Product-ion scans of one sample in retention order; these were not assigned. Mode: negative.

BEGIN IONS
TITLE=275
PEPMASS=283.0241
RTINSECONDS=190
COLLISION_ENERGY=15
146.041 2
149.044 3
149.906 3
157.066 2
159.042 14
159.047 3
160.051 40
161.057 12
162.062 2
173.023 5
173.060 2
188.046 49
189.049 7
202.983 3
203.070 100
203.119 2
204.073 9
204.138 2
END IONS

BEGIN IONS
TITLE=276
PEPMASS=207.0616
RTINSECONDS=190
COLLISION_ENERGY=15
91.054 15
118.939 16
119.048 15
119.053 16
122.034 41
135.045 35
139.076 31
143.070 13
150.030 58
163.039 48
163.071 23
164.071 32
165.058 61
166.122 23
191.034 29
207.063 100
END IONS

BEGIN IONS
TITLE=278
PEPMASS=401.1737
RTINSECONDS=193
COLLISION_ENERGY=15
85.030 54
113.020 32
113.099 27
115.003 24
120.045 31
149.056 22
159.083 23
162.017 36
164.035 35
180.110 26
181.083 22
204.066 34
205.050 23
222.039 23
237.934 23
243.876 26
290.887 32
333.153 38
383.015 24
385.206 31
387.080 34
401.169 100
END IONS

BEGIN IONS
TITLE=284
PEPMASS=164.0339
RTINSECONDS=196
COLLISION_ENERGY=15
109.014 100
END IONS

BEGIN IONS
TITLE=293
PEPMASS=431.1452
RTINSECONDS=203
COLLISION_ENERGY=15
85.031 2
113.024 7
153.091 6
187.129 2
187.133 5
204.062 2
363.160 100
364.166 20
365.160 2
END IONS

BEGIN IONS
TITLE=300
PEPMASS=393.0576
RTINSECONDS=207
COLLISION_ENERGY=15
107.051 3
120.045 3
123.044 5
137.059 2
161.059 9
163.039 3
165.092 3
172.051 3
205.045 8
205.050 18
217.048 3
219.063 3
227.106 4
265.087 3
269.116 8
270.120 5
295.093 4
313.103 100
314.096 3
314.107 23
315.108 6
393.059 38
END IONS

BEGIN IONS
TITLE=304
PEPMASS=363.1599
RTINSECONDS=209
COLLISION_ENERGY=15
68.998 9
85.028 20
113.027 6
132.132 9
134.038 7
153.091 8
166.027 9
169.030 28
175.038 8
176.035 6
186.124 6
187.132 20
208.018 6
211.037 6
218.057 10
226.055 8
243.979 12
245.048 14
251.129 8
298.071 16
309.323 7
363.162 100
END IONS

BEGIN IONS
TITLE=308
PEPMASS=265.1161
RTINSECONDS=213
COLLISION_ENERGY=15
66.034 19
93.034 100
94.029 95
99.929 26
121.064 16
136.824 16
146.066 25
147.041 33
149.095 27
151.075 15
154.051 19
165.056 22
173.063 20
187.111 15
188.070 48
191.031 15
191.065 26
219.062 35
220.066 26
223.110 71
224.111 48
240.069 25
END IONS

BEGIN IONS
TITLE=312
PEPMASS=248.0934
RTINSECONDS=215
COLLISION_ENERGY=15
79.958 7
93.036 7
106.981 12
108.982 6
121.027 11
122.033 7
131.009 4
137.023 16
147.040 10
151.060 8
151.075 13
164.069 9
165.063 5
166.101 7
167.055 5
168.002 7
177.087 10
181.990 6
189.010 13
205.115 10
233.088 6
248.093 100
END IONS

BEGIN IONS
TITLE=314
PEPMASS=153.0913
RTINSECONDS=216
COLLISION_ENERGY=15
153.090 100
153.527 13
END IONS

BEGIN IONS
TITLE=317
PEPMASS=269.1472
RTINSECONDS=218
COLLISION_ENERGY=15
56.010 17
109.039 43
111.080 18
123.080 20
127.050 100
140.107 40
145.060 35
145.100 17
149.061 24
161.023 21
161.028 26
166.122 17
185.058 19
189.053 24
191.074 25
193.051 26
195.100 20
200.877 20
207.147 99
208.152 55
213.111 17
269.149 75
END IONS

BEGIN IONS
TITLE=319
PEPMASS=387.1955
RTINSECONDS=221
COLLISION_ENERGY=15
65.999 4
71.012 3
75.009 4
103.003 2
113.024 5
114.028 3
134.061 5
150.098 2
163.966 2
176.198 4
184.096 3
186.929 3
199.968 4
207.859 2
238.099 4
248.166 4
259.274 5
305.078 3
345.153 2
369.187 6
379.807 2
387.196 100
END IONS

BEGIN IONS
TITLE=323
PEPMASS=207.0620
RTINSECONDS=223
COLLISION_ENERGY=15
64.007 68
97.026 46
101.940 81
122.060 48
126.993 83
127.998 41
161.053 46
180.069 100
207.062 39
END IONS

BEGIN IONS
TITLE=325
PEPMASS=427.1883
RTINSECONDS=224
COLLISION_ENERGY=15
84.022 16
85.029 11
100.013 11
111.006 11
113.022 12
115.080 11
140.002 11
151.078 11
161.061 15
182.005 12
183.103 26
207.060 11
209.098 13
212.075 12
221.026 18
225.894 27
243.070 12
257.995 13
265.055 11
369.860 12
373.184 23
427.187 100
END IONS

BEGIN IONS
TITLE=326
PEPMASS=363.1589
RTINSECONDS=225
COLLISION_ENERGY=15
71.016 8
96.961 12
96.970 8
99.008 13
114.101 7
123.079 7
139.933 7
142.064 11
148.037 9
161.923 8
165.035 11
167.052 100
175.025 10
187.129 21
191.072 15
191.102 9
214.029 7
230.992 7
240.067 8
253.120 9
296.098 10
319.187 26
END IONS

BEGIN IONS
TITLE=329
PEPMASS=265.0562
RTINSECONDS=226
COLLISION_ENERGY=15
127.054 12
149.096 31
154.978 18
159.080 17
165.046 29
168.044 16
169.046 22
170.058 15
170.185 34
171.064 16
175.108 15
175.114 24
182.076 20
193.232 11
197.071 100
205.123 25
209.112 16
219.069 31
219.100 17
220.065 13
229.852 14
243.088 11
END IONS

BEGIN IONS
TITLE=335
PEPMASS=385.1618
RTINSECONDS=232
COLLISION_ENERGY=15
80.050 1
96.960 42
103.005 1
116.929 2
117.929 2
122.034 1
132.038 1
136.932 2
142.065 1
150.053 1
151.110 1
161.060 2
171.950 1
206.926 1
209.045 2
211.133 1
225.867 3
231.956 1
248.836 1
250.291 1
306.127 1
385.161 100
END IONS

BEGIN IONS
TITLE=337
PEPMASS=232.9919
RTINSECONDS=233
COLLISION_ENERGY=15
96.957 54
144.943 46
145.929 60
148.945 43
153.039 77
157.031 80
161.059 51
162.057 43
162.102 49
163.019 51
172.048 100
185.021 91
186.997 33
187.003 63
217.866 43
232.994 43
END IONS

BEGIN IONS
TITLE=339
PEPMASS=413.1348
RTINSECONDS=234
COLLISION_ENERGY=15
76.939 4
85.030 3
112.987 3
113.024 3
132.038 3
157.966 4
170.935 3
172.023 3
192.868 4
193.138 3
199.046 3
230.095 3
233.858 3
241.128 4
265.986 4
304.120 3
328.145 5
345.148 100
346.154 15
347.157 5
392.373 3
411.371 5
END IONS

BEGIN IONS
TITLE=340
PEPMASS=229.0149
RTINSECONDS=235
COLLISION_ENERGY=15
134.037 100
135.039 10
143.045 3
149.060 18
150.057 2
161.058 3
171.102 6
173.034 6
214.120 2
END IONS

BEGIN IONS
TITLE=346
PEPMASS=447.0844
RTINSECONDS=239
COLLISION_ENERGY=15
65.003 3
83.013 3
85.028 3
107.013 7
113.024 7
119.049 14
135.044 17
151.003 30
152.006 3
160.075 8
177.017 6
204.065 4
204.113 3
205.068 2
229.046 2
248.103 2
271.058 100
271.092 14
272.060 16
END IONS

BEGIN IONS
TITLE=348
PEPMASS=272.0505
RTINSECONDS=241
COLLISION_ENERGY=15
93.034 2
103.056 11
121.029 4
122.037 3
123.041 2
130.064 9
135.044 16
137.059 13
143.049 4
149.024 9
151.005 2
160.075 47
164.045 4
164.117 4
178.063 57
179.068 8
193.085 100
194.087 8
204.065 11
205.068 7
END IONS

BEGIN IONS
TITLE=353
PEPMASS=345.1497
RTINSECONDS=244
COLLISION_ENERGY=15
83.051 21
85.029 15
98.034 17
99.009 21
113.026 47
125.091 13
152.906 13
156.040 13
163.037 18
165.056 12
185.121 11
193.088 43
209.075 25
210.090 14
216.098 24
219.108 14
222.985 19
236.066 26
299.253 18
300.185 16
328.128 12
345.149 100
END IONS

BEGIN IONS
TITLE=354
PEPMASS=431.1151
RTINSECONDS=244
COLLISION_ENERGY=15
95.016 61
114.988 86
156.059 49
187.129 49
189.126 65
205.049 35
211.113 37
250.832 53
255.153 38
255.159 76
256.037 58
265.755 74
296.052 46
312.061 47
331.697 100
346.205 42
363.163 51
364.214 40
365.146 42
366.056 77
384.164 67
403.142 37
END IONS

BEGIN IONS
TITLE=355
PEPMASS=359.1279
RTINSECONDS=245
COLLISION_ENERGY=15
104.051 24
106.066 12
124.076 11
135.046 14
183.101 100
191.985 12
212.074 16
240.091 17
241.100 33
245.157 21
268.080 21
271.139 20
278.814 14
283.088 13
286.012 20
287.141 24
287.163 12
289.094 13
315.130 23
316.138 17
317.141 18
319.118 14
END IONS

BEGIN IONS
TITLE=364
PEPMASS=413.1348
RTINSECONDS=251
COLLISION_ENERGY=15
99.009 2
113.024 5
175.024 2
345.150 100
346.153 14
347.156 4
413.134 3
END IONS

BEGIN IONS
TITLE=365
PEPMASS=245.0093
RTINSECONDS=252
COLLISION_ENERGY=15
92.027 25
93.028 2
93.035 17
127.076 3
136.015 3
136.052 2
136.936 2
137.023 36
138.028 4
143.104 2
157.964 2
165.054 100
165.095 4
166.056 7
225.867 2
END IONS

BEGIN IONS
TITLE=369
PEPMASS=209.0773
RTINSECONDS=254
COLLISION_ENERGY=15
72.088 5
75.087 6
100.955 6
105.978 8
129.069 7
140.023 4
140.868 5
141.092 100
142.093 3
142.098 15
149.077 9
157.898 6
161.059 6
163.071 4
165.089 3
166.094 8
175.919 3
195.044 3
196.904 8
200.027 4
209.079 14
END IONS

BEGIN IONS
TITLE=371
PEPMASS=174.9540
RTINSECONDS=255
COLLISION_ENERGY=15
64.969 91
86.975 100
119.051 47
132.041 26
132.056 33
END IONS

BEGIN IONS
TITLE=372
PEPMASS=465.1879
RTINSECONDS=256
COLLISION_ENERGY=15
67.019 22
85.028 25
98.954 29
113.024 62
119.050 26
135.043 50
151.040 24
171.033 24
191.057 23
209.077 100
242.023 50
243.025 43
281.010 25
291.081 25
294.133 35
345.152 60
346.154 44
383.102 28
386.095 24
400.139 44
451.158 42
465.189 64
END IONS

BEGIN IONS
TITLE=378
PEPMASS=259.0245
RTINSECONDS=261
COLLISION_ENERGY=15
135.081 51
136.084 9
136.088 4
179.070 100
180.074 9
259.028 7
END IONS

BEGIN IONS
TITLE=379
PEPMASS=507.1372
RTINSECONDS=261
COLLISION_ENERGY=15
71.050 33
114.908 15
145.932 26
146.939 24
162.022 17
179.035 16
215.036 17
220.062 15
234.085 19
237.124 28
238.126 32
257.880 19
264.129 15
272.245 51
289.134 20
305.103 14
316.088 100
331.111 59
332.107 19
346.124 33
352.203 24
507.140 27
END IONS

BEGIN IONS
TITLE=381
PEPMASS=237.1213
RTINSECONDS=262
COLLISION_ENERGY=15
64.940 14
74.934 6
101.942 5
109.127 19
128.072 6
131.895 8
132.901 5
175.807 10
190.208 8
193.119 5
194.071 5
195.112 100
213.165 8
227.188 23
237.124 32
END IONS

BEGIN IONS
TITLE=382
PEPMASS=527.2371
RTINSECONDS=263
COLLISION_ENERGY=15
319.186 100
320.191 24
321.192 2
321.204 2
481.236 3
527.240 5
END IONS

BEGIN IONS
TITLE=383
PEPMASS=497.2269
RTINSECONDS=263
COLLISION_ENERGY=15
85.030 3
113.023 3
321.202 100
322.206 26
323.204 3
360.233 2
497.227 12
END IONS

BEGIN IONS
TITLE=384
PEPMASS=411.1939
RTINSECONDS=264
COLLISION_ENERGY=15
76.972 26
99.006 11
103.003 11
113.029 13
117.019 11
137.024 17
206.897 12
209.082 21
225.126 15
235.062 14
235.090 13
237.001 16
249.109 32
264.135 16
289.130 12
325.788 13
345.149 100
345.994 13
346.148 18
376.861 11
394.155 13
411.195 38
END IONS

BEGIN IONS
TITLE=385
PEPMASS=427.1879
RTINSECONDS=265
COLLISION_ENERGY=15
99.008 30
101.026 36
113.022 33
116.044 25
137.084 60
143.048 47
151.110 42
158.976 82
176.032 35
183.103 95
208.069 47
208.858 34
245.988 48
255.154 24
269.082 27
278.090 40
284.080 25
313.980 40
315.984 35
330.274 23
345.150 39
427.191 100
END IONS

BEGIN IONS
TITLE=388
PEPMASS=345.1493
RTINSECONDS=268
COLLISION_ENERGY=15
108.022 13
116.012 20
143.047 20
149.061 14
152.007 12
152.894 18
153.091 17
155.071 27
166.996 14
169.086 20
175.100 41
190.031 21
213.053 15
215.075 14
220.070 25
230.006 28
257.017 18
257.111 16
266.107 23
281.971 14
309.086 23
345.152 100
END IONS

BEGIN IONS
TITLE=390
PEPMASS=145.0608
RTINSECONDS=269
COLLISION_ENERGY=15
128.079 100
END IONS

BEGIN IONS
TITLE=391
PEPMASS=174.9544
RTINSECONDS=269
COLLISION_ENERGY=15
78.956 79
128.052 100
130.064 99
159.891 57
END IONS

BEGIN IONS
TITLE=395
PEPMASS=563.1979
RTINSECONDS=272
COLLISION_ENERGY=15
85.027 4
127.050 9
128.049 4
145.060 4
145.067 3
193.034 5
227.072 4
269.144 8
269.150 16
270.148 29
319.186 100
319.348 3
320.189 18
345.138 3
345.151 5
346.158 6
361.148 4
387.168 5
494.038 3
495.216 14
496.214 5
563.199 14
END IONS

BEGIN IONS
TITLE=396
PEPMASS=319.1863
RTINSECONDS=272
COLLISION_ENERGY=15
169.052 7
187.108 10
203.107 5
219.172 7
229.118 12
239.031 5
247.996 6
251.135 5
255.179 5
273.161 7
275.195 7
276.212 7
319.185 100
END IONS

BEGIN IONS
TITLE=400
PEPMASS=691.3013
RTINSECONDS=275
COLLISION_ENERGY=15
345.150 100
346.153 15
END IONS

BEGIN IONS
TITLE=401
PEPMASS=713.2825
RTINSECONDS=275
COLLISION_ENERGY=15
113.024 4
345.150 100
346.153 16
347.156 3
713.282 88
END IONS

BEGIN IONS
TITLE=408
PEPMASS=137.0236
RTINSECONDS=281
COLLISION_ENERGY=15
93.034 100
END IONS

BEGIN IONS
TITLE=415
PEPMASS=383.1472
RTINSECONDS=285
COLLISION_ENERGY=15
85.029 8
87.012 6
92.120 7
96.961 12
113.027 12
120.057 7
165.129 6
166.037 11
183.017 8
207.098 12
207.857 8
209.871 7
221.154 11
227.884 10
237.144 7
259.180 10
264.012 8
319.180 13
319.187 32
325.158 7
337.198 6
383.148 100
END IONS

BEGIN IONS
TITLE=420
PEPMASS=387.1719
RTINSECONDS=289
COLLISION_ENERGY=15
113.023 3
137.021 3
152.011 6
165.019 9
166.026 5
167.032 6
180.041 10
181.046 3
203.071 3
215.066 3
217.082 5
218.097 3
235.093 13
236.098 5
263.128 3
265.143 4
273.176 7
307.115 5
319.185 100
320.190 22
345.144 4
387.169 10
END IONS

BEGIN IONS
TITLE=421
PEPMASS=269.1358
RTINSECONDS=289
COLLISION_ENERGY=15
89.025 42
116.928 33
130.086 69
135.044 36
149.908 35
150.896 44
150.915 49
156.889 65
163.035 82
178.063 100
186.027 25
207.147 71
END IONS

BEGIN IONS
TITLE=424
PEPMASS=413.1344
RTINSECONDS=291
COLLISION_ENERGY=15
85.030 3
113.024 4
345.149 100
346.152 18
347.157 2
367.130 2
END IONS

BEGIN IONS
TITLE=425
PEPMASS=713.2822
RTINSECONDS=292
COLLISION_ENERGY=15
113.024 3
345.149 100
346.153 18
347.155 2
713.282 89
END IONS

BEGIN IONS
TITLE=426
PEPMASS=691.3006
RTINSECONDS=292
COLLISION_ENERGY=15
113.024 2
345.149 100
346.153 16
347.155 3
END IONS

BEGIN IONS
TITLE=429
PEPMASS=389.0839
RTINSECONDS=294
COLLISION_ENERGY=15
137.023 9
145.859 8
166.025 13
167.033 32
180.041 49
215.069 10
217.084 8
218.094 21
219.061 10
233.081 20
235.094 61
248.100 30
250.117 15
263.126 25
264.127 11
289.102 8
292.085 10
294.104 15
307.114 26
345.149 29
346.153 9
389.083 100
END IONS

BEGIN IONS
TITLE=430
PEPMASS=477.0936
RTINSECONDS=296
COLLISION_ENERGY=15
113.024 6
136.015 4
151.003 6
164.010 9
174.030 5
199.037 7
201.017 7
202.026 3
215.029 3
242.054 8
257.078 3
258.050 2
268.030 3
285.036 2
286.042 8
287.045 3
301.067 100
302.070 22
477.094 3
END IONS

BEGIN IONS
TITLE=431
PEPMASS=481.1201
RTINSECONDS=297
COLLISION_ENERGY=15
101.024 29
113.021 37
134.063 42
156.956 42
162.070 38
203.070 25
214.047 28
215.036 43
217.070 38
233.077 50
233.858 45
239.071 78
277.073 32
299.038 35
309.036 28
345.144 74
345.153 100
346.153 60
347.771 59
349.171 29
352.974 32
413.012 26
END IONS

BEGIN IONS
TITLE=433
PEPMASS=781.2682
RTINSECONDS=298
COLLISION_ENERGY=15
125.022 77
151.000 61
204.108 52
276.048 74
301.068 58
331.107 61
372.888 68
404.034 68
427.183 68
451.072 100
452.081 97
540.998 48
556.158 77
566.737 52
578.999 81
584.019 77
620.975 77
652.891 68
668.172 61
714.905 61
716.169 68
770.045 48
END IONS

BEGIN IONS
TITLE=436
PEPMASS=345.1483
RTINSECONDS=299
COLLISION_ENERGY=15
83.012 8
85.029 12
87.007 6
113.023 50
128.998 7
135.045 6
163.073 11
164.010 13
165.015 14
180.042 10
203.106 6
208.954 9
221.023 8
221.061 5
238.895 7
255.027 11
255.156 8
258.073 10
265.102 13
303.185 9
312.787 6
345.148 100
END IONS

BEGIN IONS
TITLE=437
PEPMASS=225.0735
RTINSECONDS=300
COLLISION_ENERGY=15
76.969 30
121.065 45
122.066 68
136.918 70
163.074 100
END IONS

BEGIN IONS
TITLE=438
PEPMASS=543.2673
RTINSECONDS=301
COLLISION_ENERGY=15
86.035 4
113.022 4
145.060 4
238.077 4
301.067 12
302.069 7
319.228 4
323.045 19
324.049 5
327.806 4
337.230 6
364.036 6
397.082 5
407.845 8
409.127 4
420.039 4
477.862 4
499.075 16
499.082 6
500.082 4
510.951 5
543.269 100
END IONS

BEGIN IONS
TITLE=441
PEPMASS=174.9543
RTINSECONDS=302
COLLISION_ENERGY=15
52.948 100
78.966 74
118.971 60
119.049 60
120.058 83
135.081 60
146.957 60
END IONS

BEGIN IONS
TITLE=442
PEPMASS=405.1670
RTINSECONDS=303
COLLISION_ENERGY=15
82.959 10
95.012 12
96.959 8
113.021 19
115.032 8
161.130 8
163.073 14
178.900 10
184.874 10
193.032 15
200.878 20
211.129 17
225.147 16
233.112 8
243.875 16
258.111 30
311.889 8
339.175 12
361.137 27
362.931 15
387.157 13
405.166 100
END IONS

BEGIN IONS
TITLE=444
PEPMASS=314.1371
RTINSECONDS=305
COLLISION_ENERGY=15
113.099 51
150.100 29
165.126 47
169.989 29
173.859 41
199.026 35
200.874 33
203.104 31
208.866 90
209.872 33
214.027 65
214.059 53
228.887 29
235.277 100
269.170 29
272.879 98
295.142 43
END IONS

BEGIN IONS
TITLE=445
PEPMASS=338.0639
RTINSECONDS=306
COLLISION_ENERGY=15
119.051 6
151.107 7
187.042 8
188.926 25
196.863 12
216.092 8
227.865 17
235.130 12
245.123 9
246.892 10
258.110 100
259.104 9
259.110 6
259.117 9
261.125 6
269.165 12
280.093 16
283.788 7
298.142 13
305.109 6
END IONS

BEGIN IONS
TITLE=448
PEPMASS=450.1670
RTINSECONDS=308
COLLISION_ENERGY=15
67.018 2
84.021 2
85.028 9
89.024 4
93.034 6
94.036 3
97.030 3
99.008 6
113.023 17
113.026 5
115.004 6
121.028 26
147.042 5
152.107 76
153.110 5
243.875 3
272.126 2
274.141 100
275.145 20
385.162 3
403.063 2
450.170 42
END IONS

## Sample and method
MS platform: Waters SYNAPT G2-S
